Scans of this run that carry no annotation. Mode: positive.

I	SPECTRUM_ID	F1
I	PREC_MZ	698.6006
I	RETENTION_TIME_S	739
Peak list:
117.095 32.8%; 127.040 32.8%; 147.108 48.2%; 154.030 32.3%; 170.211 32.8%; 222.986 32.3%; 233.184 39.0%; 236.220 39.0%;
257.261 52.8%; 258.266 38.5%; 261.152 34.9%; 270.155 41.5%; 285.286 44.6%; 311.230 36.4%; 315.302 100.0%; 330.047 37.9%;
363.265 32.3%; 372.215 32.3%; 373.343 51.3%; 480.581 36.9%; 578.599 34.4%; 692.412 31.8%

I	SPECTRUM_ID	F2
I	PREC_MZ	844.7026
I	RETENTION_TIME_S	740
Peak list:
99.084 16.3%; 117.096 21.8%; 133.092 14.1%; 141.169 13.6%; 175.138 23.1%; 177.118 37.4%; 184.077 31.0%; 219.160 13.6%;
250.766 13.2%; 257.256 100.0%; 259.271 15.8%; 265.171 21.3%; 285.289 20.0%; 301.284 27.2%; 302.290 21.5%; 382.303 14.7%;
445.822 13.8%; 455.252 13.6%; 509.202 14.1%; 519.440 15.6%; 704.827 18.7%; 764.727 14.9%

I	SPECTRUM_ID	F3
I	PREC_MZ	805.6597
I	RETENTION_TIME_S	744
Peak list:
134.097 1.8%; 177.128 2.5%; 184.087 7.6%; 185.103 1.9%; 222.120 1.9%; 287.002 2.1%; 307.146 2.1%; 359.338 1.7%;
361.229 1.8%; 373.408 1.7%; 385.294 1.8%; 386.303 1.9%; 427.288 2.4%; 459.134 1.7%; 492.310 2.0%; 571.699 1.8%;
641.159 2.2%; 728.085 1.9%; 789.595 2.1%; 802.738 1.8%; 803.644 1.7%; 805.661 100.0%

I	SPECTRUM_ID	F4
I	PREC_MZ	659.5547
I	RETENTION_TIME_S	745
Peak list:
65.013 3.9%; 113.139 3.5%; 150.036 3.0%; 168.991 2.9%; 199.885 4.0%; 225.117 2.7%; 246.938 3.0%; 260.973 2.9%;
265.090 4.5%; 290.190 3.2%; 363.151 2.7%; 398.314 3.0%; 403.061 2.8%; 409.733 2.9%; 479.045 3.0%; 488.336 4.3%;
515.080 2.7%; 555.105 2.8%; 600.466 6.0%; 601.528 3.3%; 657.525 2.8%; 659.556 100.0%

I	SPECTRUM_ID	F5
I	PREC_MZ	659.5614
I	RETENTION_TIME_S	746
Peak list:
123.049 3.4%; 133.096 10.1%; 140.972 3.5%; 166.105 3.3%; 168.161 3.1%; 174.079 3.6%; 233.149 3.2%; 250.177 4.3%;
267.109 3.2%; 332.012 3.9%; 354.249 3.1%; 359.273 3.2%; 377.359 3.2%; 442.316 3.6%; 470.325 3.8%; 489.359 3.8%;
547.250 3.1%; 548.369 3.1%; 600.466 4.2%; 651.052 3.1%; 656.495 3.7%; 659.560 100.0%

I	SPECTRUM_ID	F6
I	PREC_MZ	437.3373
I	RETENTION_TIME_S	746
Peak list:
92.894 6.9%; 94.994 7.4%; 97.108 9.1%; 109.109 6.9%; 113.009 100.0%; 132.148 7.9%; 142.029 9.6%; 151.025 10.7%;
169.039 96.1%; 170.045 10.2%; 171.050 9.2%; 171.164 7.3%; 175.022 7.6%; 193.213 7.6%; 194.053 6.9%; 234.974 7.7%;
266.310 6.9%; 286.076 8.7%; 315.182 7.1%; 336.201 6.9%; 376.363 7.4%; 378.294 7.7%

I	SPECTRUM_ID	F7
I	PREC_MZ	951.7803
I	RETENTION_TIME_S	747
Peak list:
88.107 4.4%; 111.129 4.0%; 183.142 3.0%; 184.087 3.2%; 207.082 3.9%; 216.264 3.2%; 231.125 3.8%; 260.021 3.3%;
322.892 2.9%; 419.181 3.2%; 543.068 3.1%; 588.967 3.9%; 606.619 3.2%; 626.769 3.4%; 643.501 3.6%; 657.826 3.0%;
713.744 2.9%; 747.556 3.2%; 782.629 5.6%; 819.006 3.1%; 848.468 3.3%; 951.781 100.0%

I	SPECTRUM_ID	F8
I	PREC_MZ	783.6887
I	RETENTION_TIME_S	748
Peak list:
111.124 5.8%; 117.105 5.9%; 136.044 4.1%; 146.993 14.3%; 169.210 11.9%; 184.089 100.0%; 185.093 8.5%; 191.142 4.2%;
213.237 6.3%; 257.269 5.1%; 284.842 4.0%; 301.298 6.0%; 360.351 5.7%; 385.804 4.3%; 531.315 5.0%; 577.581 4.6%;
578.568 5.3%; 579.586 4.3%; 599.557 7.9%; 600.550 8.9%; 615.597 4.1%; 723.556 5.2%

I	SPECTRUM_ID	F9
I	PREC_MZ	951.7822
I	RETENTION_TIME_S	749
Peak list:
117.102 4.3%; 169.043 3.7%; 169.211 3.8%; 237.240 4.3%; 247.123 4.7%; 302.372 3.6%; 343.254 4.6%; 435.283 3.8%;
441.326 3.6%; 468.853 3.6%; 536.718 3.2%; 575.547 3.7%; 595.222 3.4%; 599.551 3.9%; 624.637 4.1%; 649.816 3.4%;
665.358 3.3%; 672.943 3.8%; 693.498 3.3%; 751.591 3.5%; 896.871 3.6%; 951.783 100.0%

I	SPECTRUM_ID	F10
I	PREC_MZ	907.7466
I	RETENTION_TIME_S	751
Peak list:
158.982 3.0%; 199.138 2.6%; 235.088 2.9%; 266.908 2.6%; 275.046 3.4%; 289.030 3.3%; 321.278 3.1%; 337.158 3.0%;
337.300 2.7%; 339.297 3.3%; 370.177 2.6%; 388.254 2.7%; 475.347 2.5%; 532.399 3.0%; 536.227 3.1%; 554.096 2.6%;
581.803 3.0%; 593.081 3.0%; 780.492 3.0%; 826.535 2.7%; 904.624 2.9%; 907.748 100.0%

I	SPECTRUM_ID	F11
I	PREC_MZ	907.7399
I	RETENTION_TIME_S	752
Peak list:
113.007 2.0%; 131.081 2.6%; 213.238 2.2%; 284.835 1.9%; 294.044 2.2%; 304.012 1.9%; 306.003 2.2%; 307.035 2.0%;
332.278 1.9%; 360.286 2.4%; 365.140 2.1%; 375.229 2.0%; 403.166 1.9%; 457.319 2.4%; 484.882 2.0%; 544.545 1.9%;
579.437 2.0%; 592.201 2.2%; 602.482 2.3%; 641.982 2.2%; 846.062 2.0%; 907.740 100.0%

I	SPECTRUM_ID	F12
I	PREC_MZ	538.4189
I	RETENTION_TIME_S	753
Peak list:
110.138 8.5%; 134.047 7.3%; 196.088 8.1%; 198.982 7.5%; 212.980 12.4%; 213.032 7.4%; 214.927 8.2%; 238.788 10.2%;
257.275 8.2%; 261.925 8.2%; 270.994 9.0%; 271.983 9.8%; 291.972 7.3%; 301.008 7.3%; 303.725 8.2%; 331.200 7.1%;
371.844 9.4%; 416.218 8.2%; 505.374 9.0%; 535.361 7.7%; 536.665 10.1%; 538.420 100.0%

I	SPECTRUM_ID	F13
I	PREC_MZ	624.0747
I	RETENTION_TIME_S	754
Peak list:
393.995 4.2%; 414.002 2.8%; 415.997 2.1%; 456.015 3.0%; 476.023 3.8%; 478.019 7.1%; 540.040 14.1%; 541.040 2.7%;
558.050 4.3%; 622.069 100.0%; 624.071 2.8%

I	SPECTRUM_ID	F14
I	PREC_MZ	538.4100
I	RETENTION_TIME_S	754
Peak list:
141.003 10.6%; 198.971 7.6%; 199.046 7.6%; 206.951 8.6%; 218.953 9.5%; 257.207 8.2%; 268.108 7.6%; 269.154 8.2%;
283.005 16.6%; 289.178 11.5%; 292.936 7.9%; 301.001 18.2%; 301.980 8.6%; 315.013 8.2%; 323.830 8.0%; 334.186 7.6%;
345.073 9.0%; 395.124 7.5%; 427.327 7.9%; 435.710 8.7%; 495.397 8.6%; 538.410 100.0%

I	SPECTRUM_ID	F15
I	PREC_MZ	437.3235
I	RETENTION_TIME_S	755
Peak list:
113.004 89.1%; 114.003 10.1%; 115.118 11.3%; 118.982 10.5%; 137.932 11.4%; 158.978 9.8%; 167.002 10.3%; 169.034 100.0%;
170.039 17.1%; 174.999 10.3%; 175.017 11.3%; 184.898 11.4%; 185.052 10.1%; 215.896 11.8%; 266.288 17.4%; 266.311 9.8%;
297.149 9.5%; 315.185 10.5%; 327.301 10.9%; 373.218 10.6%; 393.774 10.1%; 435.389 13.5%

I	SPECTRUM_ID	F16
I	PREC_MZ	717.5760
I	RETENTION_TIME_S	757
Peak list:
66.042 4.0%; 97.107 4.2%; 137.141 4.7%; 184.082 6.3%; 190.128 4.2%; 230.141 4.0%; 247.063 4.7%; 264.275 6.0%;
282.292 4.4%; 284.834 4.3%; 288.182 5.2%; 311.323 3.6%; 314.004 4.6%; 318.881 3.6%; 327.241 3.6%; 376.016 3.8%;
391.883 3.6%; 500.144 3.6%; 508.801 4.0%; 518.469 4.2%; 670.595 4.2%; 717.573 100.0%

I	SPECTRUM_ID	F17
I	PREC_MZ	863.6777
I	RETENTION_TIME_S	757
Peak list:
155.015 3.2%; 182.015 3.6%; 184.084 8.1%; 185.077 3.9%; 266.176 3.9%; 284.003 3.0%; 288.010 3.0%; 301.262 2.9%;
320.306 4.0%; 338.180 2.9%; 456.035 3.1%; 459.310 3.0%; 524.301 3.2%; 542.536 3.1%; 577.531 5.2%; 578.558 3.0%;
666.500 4.0%; 740.996 3.2%; 770.983 3.4%; 778.114 3.1%; 778.491 3.3%; 863.677 100.0%

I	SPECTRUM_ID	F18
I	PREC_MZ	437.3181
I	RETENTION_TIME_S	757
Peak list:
94.999 14.0%; 98.989 11.9%; 112.093 11.0%; 113.004 100.0%; 116.117 12.0%; 144.988 12.2%; 145.026 10.9%; 149.061 10.5%;
151.018 12.5%; 169.032 74.6%; 169.086 12.4%; 170.973 10.9%; 172.037 12.2%; 173.014 10.7%; 215.010 12.0%; 216.996 10.9%;
239.080 11.4%; 267.299 12.5%; 294.862 15.6%; 314.177 14.8%; 331.188 14.8%; 332.187 12.7%

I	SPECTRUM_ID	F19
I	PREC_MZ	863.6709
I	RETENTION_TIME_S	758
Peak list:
184.080 5.2%; 210.122 1.9%; 227.134 2.4%; 254.262 2.1%; 264.277 2.7%; 284.072 2.2%; 288.005 2.1%; 379.193 2.0%;
392.353 1.9%; 417.734 2.0%; 427.998 2.0%; 433.224 1.9%; 433.713 1.9%; 450.818 2.0%; 506.277 2.0%; 518.262 1.9%;
586.982 1.9%; 761.448 2.3%; 819.029 2.6%; 861.692 2.5%; 861.754 1.9%; 863.674 100.0%

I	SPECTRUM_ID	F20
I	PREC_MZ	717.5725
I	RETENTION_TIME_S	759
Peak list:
144.089 3.8%; 184.079 9.7%; 252.273 3.4%; 264.275 4.2%; 265.176 3.7%; 267.915 4.3%; 299.273 3.4%; 303.995 3.4%;
317.167 4.0%; 323.221 3.3%; 361.732 3.2%; 367.722 3.3%; 369.726 4.2%; 386.747 3.9%; 530.813 3.3%; 556.564 3.4%;
560.915 3.7%; 633.450 3.6%; 658.455 4.0%; 675.242 3.7%; 709.997 3.8%; 717.571 100.0%

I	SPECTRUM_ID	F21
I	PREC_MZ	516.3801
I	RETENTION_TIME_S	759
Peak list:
136.041 13.9%; 166.041 10.6%; 174.003 11.6%; 176.091 12.5%; 179.010 14.1%; 184.086 12.7%; 189.114 12.1%; 197.021 12.3%;
289.167 12.5%; 301.284 16.4%; 305.126 10.8%; 313.207 12.1%; 333.217 11.0%; 337.222 12.1%; 360.127 10.6%; 363.200 11.9%;
413.305 12.9%; 443.313 10.6%; 473.335 12.9%; 485.228 10.4%; 505.360 24.9%; 516.379 100.0%

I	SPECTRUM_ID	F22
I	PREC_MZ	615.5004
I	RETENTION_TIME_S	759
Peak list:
133.094 5.5%; 148.854 3.9%; 162.054 4.3%; 184.965 4.7%; 232.134 3.9%; 321.889 5.6%; 337.126 5.3%; 339.265 7.5%;
344.245 4.7%; 422.093 5.1%; 461.081 4.3%; 470.653 3.9%; 493.888 4.7%; 505.699 3.9%; 505.758 3.6%; 544.166 4.3%;
558.044 5.0%; 581.346 4.4%; 603.763 3.9%; 612.456 6.4%; 613.393 3.8%; 615.500 100.0%

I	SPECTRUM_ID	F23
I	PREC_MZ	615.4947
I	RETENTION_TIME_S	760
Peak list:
126.974 3.5%; 177.120 3.1%; 182.069 3.2%; 259.857 3.3%; 269.960 3.2%; 270.091 3.1%; 275.145 3.0%; 279.060 3.1%;
303.231 3.5%; 337.238 2.9%; 347.201 3.1%; 349.197 2.9%; 359.257 3.2%; 386.072 2.9%; 405.179 3.6%; 424.007 3.9%;
480.346 3.1%; 486.280 3.1%; 526.764 3.1%; 612.941 3.1%; 613.389 3.1%; 615.496 100.0%

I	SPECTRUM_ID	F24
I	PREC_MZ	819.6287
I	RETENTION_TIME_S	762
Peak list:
111.119 4.2%; 125.005 4.0%; 156.968 3.5%; 162.913 4.7%; 184.076 32.4%; 185.078 11.0%; 211.008 3.6%; 242.960 3.9%;
270.955 4.0%; 274.093 3.6%; 352.811 3.8%; 359.718 4.7%; 391.313 3.6%; 427.724 3.5%; 460.358 3.5%; 462.351 3.5%;
613.159 5.1%; 631.579 3.6%; 718.463 3.6%; 748.558 3.8%; 774.515 3.6%; 819.635 100.0%

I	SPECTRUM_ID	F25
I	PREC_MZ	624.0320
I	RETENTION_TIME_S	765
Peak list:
331.953 2.2%; 393.969 3.1%; 455.985 2.7%; 475.993 2.8%; 477.988 6.1%; 540.005 12.9%; 558.016 3.7%; 622.029 100.0%;
624.034 2.8%

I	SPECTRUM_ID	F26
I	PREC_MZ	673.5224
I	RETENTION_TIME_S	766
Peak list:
177.893 5.6%; 187.008 6.1%; 191.952 5.7%; 194.879 4.8%; 245.082 6.8%; 292.295 5.6%; 294.996 4.9%; 301.149 9.8%;
306.843 5.9%; 339.937 4.9%; 345.150 5.8%; 389.223 4.8%; 398.240 4.8%; 403.697 6.0%; 416.951 5.1%; 430.833 5.9%;
520.195 5.0%; 558.167 6.0%; 562.325 6.8%; 589.402 6.0%; 657.699 5.2%; 673.519 100.0%

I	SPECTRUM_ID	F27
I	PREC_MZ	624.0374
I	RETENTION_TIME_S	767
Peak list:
331.956 2.3%; 393.974 4.0%; 415.976 2.1%; 455.992 3.0%; 475.996 3.9%; 477.995 5.2%; 540.010 13.7%; 541.014 2.1%;
558.021 4.6%; 622.035 100.0%; 624.037 2.2%

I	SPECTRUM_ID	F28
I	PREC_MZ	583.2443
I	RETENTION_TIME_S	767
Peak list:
132.107 3.9%; 156.048 3.8%; 188.099 3.9%; 191.088 3.8%; 194.136 3.8%; 195.120 3.4%; 266.914 3.3%; 300.163 3.9%;
300.932 3.5%; 301.083 3.7%; 301.173 3.7%; 302.154 3.6%; 313.220 3.3%; 346.795 4.1%; 361.106 3.8%; 413.260 3.5%;
443.133 3.5%; 475.995 5.0%; 529.459 3.7%; 558.020 10.9%; 559.020 3.8%; 583.243 100.0%

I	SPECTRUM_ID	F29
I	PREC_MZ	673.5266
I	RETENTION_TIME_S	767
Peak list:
181.075 12.2%; 197.075 11.7%; 199.086 10.8%; 221.120 9.9%; 222.114 10.0%; 230.086 10.8%; 264.865 12.5%; 275.140 12.4%;
297.089 9.9%; 330.876 10.9%; 334.894 11.8%; 341.195 12.0%; 367.694 11.3%; 393.316 12.7%; 419.757 12.5%; 498.312 10.0%;
520.269 11.8%; 542.311 12.2%; 544.252 10.0%; 566.389 9.9%; 578.497 12.0%; 673.531 100.0%

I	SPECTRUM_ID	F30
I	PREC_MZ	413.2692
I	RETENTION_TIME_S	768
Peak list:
113.854 7.4%; 148.090 9.1%; 153.021 10.3%; 171.007 10.7%; 187.987 8.0%; 189.016 18.3%; 190.023 11.9%; 209.944 8.3%;
214.258 8.0%; 222.230 10.0%; 226.060 9.7%; 231.151 8.5%; 243.885 7.3%; 255.179 9.7%; 283.050 7.6%; 283.897 7.3%;
284.816 7.3%; 299.984 8.4%; 301.143 60.2%; 302.147 10.8%; 410.472 26.0%; 413.269 100.0%

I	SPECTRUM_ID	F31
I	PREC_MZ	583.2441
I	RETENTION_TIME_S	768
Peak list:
97.010 2.9%; 148.005 2.8%; 156.966 5.6%; 199.145 3.5%; 200.919 4.0%; 233.122 5.4%; 296.195 2.9%; 297.932 3.3%;
327.339 2.9%; 352.919 3.1%; 363.172 3.2%; 398.003 2.9%; 481.876 3.1%; 490.911 3.4%; 506.304 3.2%; 528.476 3.0%;
558.024 4.7%; 566.644 3.2%; 568.373 2.9%; 570.693 3.2%; 581.360 3.0%; 583.243 100.0%

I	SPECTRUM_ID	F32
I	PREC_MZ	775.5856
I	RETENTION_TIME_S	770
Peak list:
133.087 7.2%; 135.117 7.1%; 141.133 7.1%; 163.110 7.0%; 177.114 5.6%; 184.071 38.9%; 184.845 5.6%; 185.072 8.5%;
265.134 8.3%; 278.806 5.5%; 321.802 6.1%; 389.313 6.7%; 413.263 7.9%; 445.835 9.0%; 447.290 5.9%; 476.670 5.7%;
504.323 5.8%; 533.288 6.6%; 539.914 6.1%; 677.947 5.7%; 773.519 10.1%; 775.585 100.0%

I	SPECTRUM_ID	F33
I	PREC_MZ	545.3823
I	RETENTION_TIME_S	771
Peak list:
125.000 11.0%; 133.085 11.6%; 137.133 10.5%; 141.906 12.2%; 144.076 15.1%; 184.888 12.0%; 216.996 10.5%; 218.933 11.0%;
252.986 10.9%; 261.225 17.1%; 282.900 12.8%; 333.193 12.0%; 334.770 12.2%; 389.246 16.3%; 396.290 12.2%; 413.993 12.2%;
428.056 10.7%; 447.675 11.4%; 457.308 10.9%; 542.208 16.5%; 542.313 12.2%; 545.383 100.0%

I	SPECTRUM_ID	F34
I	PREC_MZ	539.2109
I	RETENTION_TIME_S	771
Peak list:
121.102 4.2%; 126.031 4.8%; 166.086 5.2%; 176.071 4.5%; 224.932 4.4%; 225.141 4.8%; 236.126 5.6%; 244.849 5.1%;
254.129 4.5%; 256.260 4.4%; 292.981 5.3%; 300.966 4.6%; 322.823 5.0%; 325.740 4.2%; 340.193 4.4%; 341.030 4.2%;
391.685 4.2%; 396.444 4.9%; 415.677 4.4%; 505.364 4.6%; 522.351 4.4%; 539.212 100.0%

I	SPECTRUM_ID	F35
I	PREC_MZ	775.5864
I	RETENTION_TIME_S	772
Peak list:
157.109 6.7%; 158.965 6.9%; 162.902 6.3%; 175.133 6.3%; 184.072 25.9%; 191.127 5.8%; 200.857 6.1%; 221.156 7.0%;
237.217 6.4%; 253.141 6.4%; 284.976 6.0%; 294.313 6.1%; 339.287 7.5%; 420.449 6.1%; 445.268 5.9%; 496.887 6.4%;
511.086 6.7%; 575.120 6.0%; 611.227 6.4%; 705.254 5.7%; 773.528 6.0%; 775.589 100.0%

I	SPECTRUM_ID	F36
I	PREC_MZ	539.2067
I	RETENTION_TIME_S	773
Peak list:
61.029 16.6%; 113.129 14.7%; 125.065 13.1%; 151.140 15.1%; 169.020 13.5%; 169.905 12.9%; 177.107 13.1%; 184.885 22.6%;
218.960 13.7%; 246.922 14.9%; 254.114 13.9%; 256.907 12.9%; 264.261 14.9%; 265.983 14.9%; 268.941 15.1%; 274.963 17.8%;
345.032 17.8%; 376.081 13.9%; 536.717 13.3%; 537.324 16.6%; 537.523 13.9%; 539.204 100.0%

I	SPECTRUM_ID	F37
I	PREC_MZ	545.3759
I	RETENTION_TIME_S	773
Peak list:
170.945 14.3%; 174.068 15.5%; 184.074 26.8%; 191.903 14.0%; 200.932 17.0%; 210.190 19.3%; 248.220 18.0%; 251.854 14.3%;
255.154 17.3%; 268.954 14.0%; 283.027 16.8%; 301.042 17.3%; 314.122 14.0%; 331.200 14.8%; 354.190 14.0%; 400.750 16.5%;
419.044 15.0%; 447.271 16.3%; 458.204 15.0%; 478.068 15.5%; 507.281 14.8%; 545.375 100.0%

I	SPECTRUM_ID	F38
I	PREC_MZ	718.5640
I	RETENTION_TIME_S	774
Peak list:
155.095 8.8%; 170.974 8.9%; 179.100 9.5%; 184.071 100.0%; 185.072 13.8%; 191.768 9.0%; 252.270 8.9%; 254.282 8.5%;
264.264 16.3%; 266.281 15.5%; 267.307 9.5%; 273.262 8.9%; 282.273 12.3%; 284.289 34.7%; 380.740 9.0%; 419.255 9.7%;
520.492 9.7%; 538.511 43.0%; 539.514 25.6%; 556.518 16.4%; 691.960 12.1%; 718.565 23.0%

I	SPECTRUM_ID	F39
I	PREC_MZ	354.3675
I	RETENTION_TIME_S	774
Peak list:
89.055 9.3%; 102.087 7.0%; 118.960 8.4%; 124.994 11.7%; 146.976 10.9%; 154.132 7.4%; 155.118 7.3%; 158.964 8.3%;
164.862 7.0%; 165.000 7.0%; 183.131 6.8%; 184.071 36.6%; 217.891 7.1%; 223.201 8.8%; 231.863 7.4%; 236.930 7.0%;
274.215 10.0%; 284.293 33.7%; 285.294 11.2%; 312.317 7.5%; 344.298 6.9%; 354.367 100.0%

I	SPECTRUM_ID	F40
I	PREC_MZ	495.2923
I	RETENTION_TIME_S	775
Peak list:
104.105 19.0%; 112.996 22.7%; 161.043 10.6%; 162.905 15.0%; 167.031 12.7%; 169.028 12.5%; 184.070 17.4%; 184.889 11.1%;
231.044 11.4%; 243.942 11.1%; 249.013 10.7%; 264.944 13.6%; 292.275 13.9%; 294.798 13.0%; 323.949 10.6%; 328.901 10.7%;
393.706 11.4%; 397.296 12.3%; 411.151 10.7%; 425.219 10.6%; 470.708 15.8%; 495.294 100.0%

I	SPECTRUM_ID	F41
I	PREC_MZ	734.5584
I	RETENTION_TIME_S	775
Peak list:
71.087 4.6%; 134.085 5.0%; 148.925 5.4%; 176.951 4.6%; 177.105 5.6%; 184.071 100.0%; 185.073 11.3%; 288.106 5.9%;
290.161 4.9%; 324.826 5.6%; 332.132 5.0%; 341.302 6.4%; 360.148 5.2%; 360.872 4.9%; 362.152 13.0%; 373.230 10.4%;
567.745 5.5%; 592.544 4.6%; 731.494 6.5%; 731.554 20.7%; 732.483 7.0%; 732.560 12.1%

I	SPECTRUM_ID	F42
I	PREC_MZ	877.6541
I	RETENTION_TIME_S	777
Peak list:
146.985 7.9%; 164.920 6.5%; 169.027 7.4%; 183.004 7.3%; 232.126 7.4%; 284.816 8.8%; 329.179 6.9%; 380.830 9.3%;
428.740 6.9%; 440.191 9.3%; 481.245 8.6%; 509.295 11.3%; 532.697 6.7%; 552.102 7.7%; 556.525 6.7%; 638.877 7.3%;
687.937 6.4%; 690.656 6.5%; 789.724 7.4%; 861.268 6.5%; 875.577 9.2%; 877.655 100.0%

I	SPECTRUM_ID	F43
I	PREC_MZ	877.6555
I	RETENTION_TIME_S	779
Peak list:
162.904 8.3%; 284.866 6.9%; 313.305 8.7%; 325.020 10.4%; 413.258 8.6%; 418.890 7.6%; 420.128 9.1%; 443.773 8.7%;
444.191 6.9%; 452.754 13.9%; 461.355 8.1%; 467.003 7.2%; 488.267 6.8%; 530.217 7.2%; 554.389 7.4%; 563.241 7.7%;
578.520 7.3%; 594.706 6.8%; 675.450 7.4%; 716.224 7.6%; 746.520 7.6%; 877.656 100.0%

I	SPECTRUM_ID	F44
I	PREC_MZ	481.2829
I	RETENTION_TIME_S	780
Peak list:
148.038 10.7%; 149.128 10.3%; 156.049 11.7%; 167.027 15.5%; 169.024 15.5%; 184.173 12.8%; 184.885 10.3%; 185.115 11.3%;
254.202 16.8%; 264.271 11.3%; 268.957 10.9%; 281.048 13.0%; 306.245 12.4%; 341.364 14.5%; 389.749 11.7%; 393.770 10.9%;
400.222 11.7%; 441.297 18.9%; 478.445 12.0%; 479.204 11.7%; 479.280 11.7%; 481.283 100.0%

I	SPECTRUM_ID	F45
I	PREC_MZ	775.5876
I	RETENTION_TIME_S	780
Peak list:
119.091 14.3%; 173.148 13.5%; 184.073 77.4%; 185.070 13.0%; 185.113 14.3%; 204.095 18.5%; 248.909 13.0%; 271.284 13.9%;
279.002 14.8%; 314.146 14.1%; 316.232 16.1%; 337.201 14.8%; 337.266 23.7%; 339.025 13.7%; 351.203 15.6%; 358.042 16.3%;
422.049 15.6%; 435.313 13.5%; 449.220 13.5%; 661.431 16.5%; 773.525 39.1%; 775.587 100.0%

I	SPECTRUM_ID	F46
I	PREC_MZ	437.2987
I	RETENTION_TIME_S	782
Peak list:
61.049 19.4%; 98.981 16.8%; 113.000 90.3%; 148.973 22.6%; 162.048 18.7%; 169.024 100.0%; 170.005 17.1%; 170.030 19.0%;
170.992 19.0%; 182.032 16.8%; 189.002 29.7%; 194.946 20.3%; 209.079 19.7%; 221.023 22.3%; 240.095 17.4%; 270.313 26.4%;
275.091 17.1%; 277.152 26.4%; 285.289 19.4%; 314.160 18.1%; 349.191 17.4%; 427.999 17.1%

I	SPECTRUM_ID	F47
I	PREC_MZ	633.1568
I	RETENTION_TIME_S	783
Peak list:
149.051 12.4%; 151.041 8.9%; 223.066 14.0%; 224.063 15.6%; 225.061 12.0%; 227.050 15.0%; 265.279 10.0%; 281.968 8.6%;
284.056 10.2%; 284.819 11.3%; 285.022 15.5%; 287.013 14.2%; 300.066 10.7%; 301.061 16.4%; 316.865 8.6%; 327.223 8.6%;
356.074 36.3%; 357.068 26.0%; 358.068 18.6%; 373.092 14.6%; 448.109 8.6%; 633.157 100.0%

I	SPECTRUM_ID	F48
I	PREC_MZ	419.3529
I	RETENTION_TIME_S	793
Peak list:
121.035 9.1%; 124.900 7.9%; 144.848 11.4%; 145.969 8.5%; 149.024 100.0%; 150.024 17.1%; 172.121 8.6%; 184.889 8.6%;
190.021 7.9%; 197.095 8.2%; 223.962 13.3%; 239.997 14.6%; 240.903 10.2%; 241.035 9.4%; 242.853 8.2%; 287.187 7.3%;
313.211 7.9%; 341.050 8.8%; 358.209 9.7%; 396.035 8.0%; 417.257 7.9%; 419.353 26.5%

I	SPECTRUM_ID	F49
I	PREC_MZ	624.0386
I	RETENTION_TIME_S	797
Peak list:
393.973 3.9%; 413.980 2.7%; 455.990 2.8%; 475.997 3.0%; 477.993 4.8%; 540.010 12.0%; 558.021 4.5%; 622.035 100.0%;
624.039 2.3%

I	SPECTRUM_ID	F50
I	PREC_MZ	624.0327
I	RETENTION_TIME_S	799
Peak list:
393.969 3.4%; 413.978 2.4%; 415.971 2.3%; 455.988 3.0%; 475.992 4.4%; 477.989 5.4%; 540.005 14.0%; 541.007 2.3%;
558.016 5.3%; 622.030 100.0%

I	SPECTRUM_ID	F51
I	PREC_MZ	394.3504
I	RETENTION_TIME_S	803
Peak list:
106.064 0.7%; 134.097 12.5%; 135.101 1.3%; 322.255 3.3%; 323.261 4.2%; 324.266 0.6%; 394.350 100.0%

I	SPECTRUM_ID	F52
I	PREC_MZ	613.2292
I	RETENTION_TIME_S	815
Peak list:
107.080 6.0%; 147.042 4.6%; 189.093 4.1%; 220.084 5.0%; 224.078 4.5%; 226.046 4.6%; 244.979 4.4%; 252.058 3.9%;
284.806 6.5%; 311.190 4.9%; 336.140 4.9%; 369.846 4.6%; 388.329 3.9%; 395.756 4.3%; 411.095 3.8%; 426.154 4.1%;
505.141 4.3%; 553.424 4.2%; 557.158 5.5%; 596.180 4.4%; 610.433 4.2%; 613.229 100.0%

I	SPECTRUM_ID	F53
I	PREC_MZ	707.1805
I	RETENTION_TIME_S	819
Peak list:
95.084 12.2%; 183.072 14.2%; 184.077 19.0%; 223.068 34.1%; 223.091 12.7%; 225.047 12.2%; 226.061 12.2%; 240.978 12.2%;
284.817 16.0%; 299.085 15.5%; 355.083 17.5%; 356.078 16.2%; 358.099 12.7%; 359.078 16.8%; 361.030 14.9%; 391.299 12.2%;
427.150 12.5%; 432.086 16.9%; 436.300 12.2%; 482.272 13.4%; 550.413 14.4%; 707.185 100.0%

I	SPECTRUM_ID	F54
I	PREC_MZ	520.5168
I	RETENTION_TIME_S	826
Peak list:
95.090 3.4%; 104.909 3.9%; 110.098 3.2%; 114.008 2.8%; 169.026 3.1%; 196.979 3.2%; 231.250 3.2%; 236.239 3.2%;
238.258 3.3%; 252.272 9.3%; 253.278 4.6%; 256.268 5.9%; 264.271 100.0%; 265.277 17.7%; 266.277 11.4%; 282.282 10.7%;
309.277 3.0%; 342.797 2.8%; 351.252 5.1%; 389.313 3.3%; 495.830 3.7%; 504.525 3.2%

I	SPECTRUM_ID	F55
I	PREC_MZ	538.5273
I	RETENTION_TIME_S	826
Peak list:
252.273 11.3%; 253.273 3.6%; 256.267 2.0%; 264.273 100.0%; 265.275 24.5%; 266.278 2.0%; 282.283 20.9%; 283.286 3.9%;
520.517 4.3%

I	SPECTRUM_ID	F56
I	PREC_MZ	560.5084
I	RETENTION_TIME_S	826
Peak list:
107.969 8.6%; 162.051 12.9%; 184.889 7.6%; 190.000 7.8%; 190.025 8.6%; 193.128 10.2%; 197.079 9.2%; 243.893 8.3%;
253.878 7.8%; 301.145 8.3%; 301.210 12.9%; 336.092 9.2%; 346.769 7.9%; 358.692 8.3%; 468.005 10.4%; 499.275 8.9%;
527.174 7.6%; 529.623 8.9%; 556.451 8.4%; 557.361 12.0%; 557.596 8.9%; 560.511 100.0%

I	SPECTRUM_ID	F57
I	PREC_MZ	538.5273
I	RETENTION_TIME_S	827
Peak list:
252.272 11.4%; 253.276 2.3%; 256.267 2.1%; 264.273 100.0%; 265.276 22.8%; 266.278 2.5%; 282.284 17.4%; 283.287 3.6%

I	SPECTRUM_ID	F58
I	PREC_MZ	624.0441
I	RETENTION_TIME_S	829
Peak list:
331.960 2.4%; 393.976 4.4%; 413.983 2.1%; 455.996 2.6%; 476.000 3.5%; 477.996 5.8%; 540.015 14.2%; 541.018 2.4%;
558.025 5.0%; 622.041 100.0%; 624.045 2.3%

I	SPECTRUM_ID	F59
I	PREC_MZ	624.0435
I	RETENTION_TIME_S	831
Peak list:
331.959 2.5%; 393.975 3.3%; 413.985 2.3%; 415.979 2.1%; 455.993 3.5%; 476.001 4.6%; 477.995 6.6%; 540.015 13.1%;
541.020 2.1%; 558.025 5.2%; 622.040 100.0%; 624.042 2.7%

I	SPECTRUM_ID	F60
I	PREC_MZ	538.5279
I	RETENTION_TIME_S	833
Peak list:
236.240 2.7%; 252.273 13.9%; 256.266 5.2%; 264.273 100.0%; 264.312 3.2%; 265.275 17.4%; 266.288 4.8%; 282.284 22.2%;
283.285 4.0%; 284.296 9.0%; 302.311 3.2%; 502.505 2.4%; 520.516 3.8%; 522.530 9.4%; 523.533 3.2%; 535.328 2.8%

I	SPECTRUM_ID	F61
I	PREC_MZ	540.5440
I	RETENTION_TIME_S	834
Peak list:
95.087 4.9%; 109.101 3.1%; 239.241 3.1%; 252.275 14.6%; 253.275 4.9%; 254.285 4.3%; 256.267 14.6%; 256.310 3.2%;
257.268 3.3%; 264.273 100.0%; 265.276 27.6%; 266.288 20.4%; 282.286 13.4%; 283.287 2.8%; 284.299 24.3%; 285.301 3.6%;
302.311 6.6%; 504.522 4.3%; 505.524 3.4%; 522.533 16.4%; 523.539 7.9%; 524.531 3.6%

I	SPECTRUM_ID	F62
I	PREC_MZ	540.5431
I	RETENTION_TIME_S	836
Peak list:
158.967 4.0%; 176.078 3.8%; 252.272 14.4%; 253.276 5.3%; 254.287 7.9%; 256.268 21.4%; 257.279 4.2%; 264.272 100.0%;
265.276 22.0%; 266.288 14.2%; 282.284 19.5%; 283.290 9.1%; 284.298 43.3%; 285.299 11.2%; 343.226 4.2%; 369.877 3.6%;
504.525 4.7%; 520.512 5.5%; 522.532 24.4%; 523.541 9.3%; 524.534 9.7%; 538.550 5.0%

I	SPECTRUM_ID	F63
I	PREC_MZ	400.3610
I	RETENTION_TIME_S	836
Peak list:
116.060 12.3%; 149.987 9.1%; 166.980 9.9%; 169.967 9.2%; 172.133 9.1%; 190.906 8.9%; 197.113 8.4%; 205.116 12.0%;
215.125 8.8%; 226.000 8.8%; 231.063 8.3%; 241.917 8.3%; 264.137 9.1%; 274.939 8.9%; 285.272 9.7%; 289.156 8.3%;
299.199 8.4%; 306.147 8.9%; 331.961 9.1%; 375.103 10.5%; 395.970 9.1%; 400.366 100.0%

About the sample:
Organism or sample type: Homo sapiens
MS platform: maXis
Material: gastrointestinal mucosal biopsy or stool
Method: aqueous extract, maXis
Data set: Human dataset
